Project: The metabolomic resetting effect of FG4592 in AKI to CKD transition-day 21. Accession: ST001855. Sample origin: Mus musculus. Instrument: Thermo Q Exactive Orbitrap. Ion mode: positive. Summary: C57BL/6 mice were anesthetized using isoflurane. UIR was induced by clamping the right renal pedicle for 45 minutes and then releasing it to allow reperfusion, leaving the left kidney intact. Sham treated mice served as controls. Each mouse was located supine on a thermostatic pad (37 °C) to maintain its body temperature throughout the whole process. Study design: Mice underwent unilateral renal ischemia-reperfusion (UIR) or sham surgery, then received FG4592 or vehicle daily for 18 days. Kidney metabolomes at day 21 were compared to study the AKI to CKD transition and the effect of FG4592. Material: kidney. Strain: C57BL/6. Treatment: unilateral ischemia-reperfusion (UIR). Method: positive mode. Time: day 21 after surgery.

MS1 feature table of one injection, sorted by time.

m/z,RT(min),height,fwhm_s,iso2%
313.3,0.52,4.9e5,3,-
256.3,0.52,3.5e5,3,-
352.3,0.52,2.8e5,4,-
200.0,0.56,4.2e6,5,-
116.0,0.56,2.4e6,5,-
90.1,0.56,2.3e6,39,-
150.0,0.56,1.6e6,5,-
140.0,0.56,1.4e6,6,-
102.0,0.56,9.9e5,10,-
146.1,0.56,8.7e5,17,-
99.0,0.56,8.6e5,26,-
114.1,0.56,8.1e5,5,-
99.0,0.56,7.4e5,11,-
111.0,0.56,7.2e5,10,-
199.2,0.56,6.4e5,8,-
152.1,0.56,5.6e5,10,-
116.0,0.56,5.2e5,7,-
143.1,0.56,4.8e5,10,-
141.1,0.56,4.4e5,27,-
224.1,0.56,4.2e5,5,-
153.0,0.56,4.1e5,7,-
137.1,0.56,4.1e5,7,-
100.1,0.56,3.9e5,8,-
195.1,0.56,3.7e5,24,-
100.1,0.56,3.5e5,12,-
121.1,0.56,3.1e5,5,-
112.0,0.56,2.9e5,7,-
182.1,0.56,2.8e5,17,-
214.0,0.56,2.6e5,7,-
180.0,0.56,2.6e5,6,-
109.1,0.56,2.2e5,10,-
113.0,0.58,4.2e6,34,-
118.1,0.58,4.0e6,7,-
159.0,0.58,3.9e6,40,-
172.0,0.58,3.4e6,10,-
128.1,0.58,2.8e6,6,-
132.1,0.58,2.5e6,7,-
205.1,0.58,2.2e6,4,-
116.1,0.58,2.1e6,4,-
130.1,0.58,2.1e6,13,-
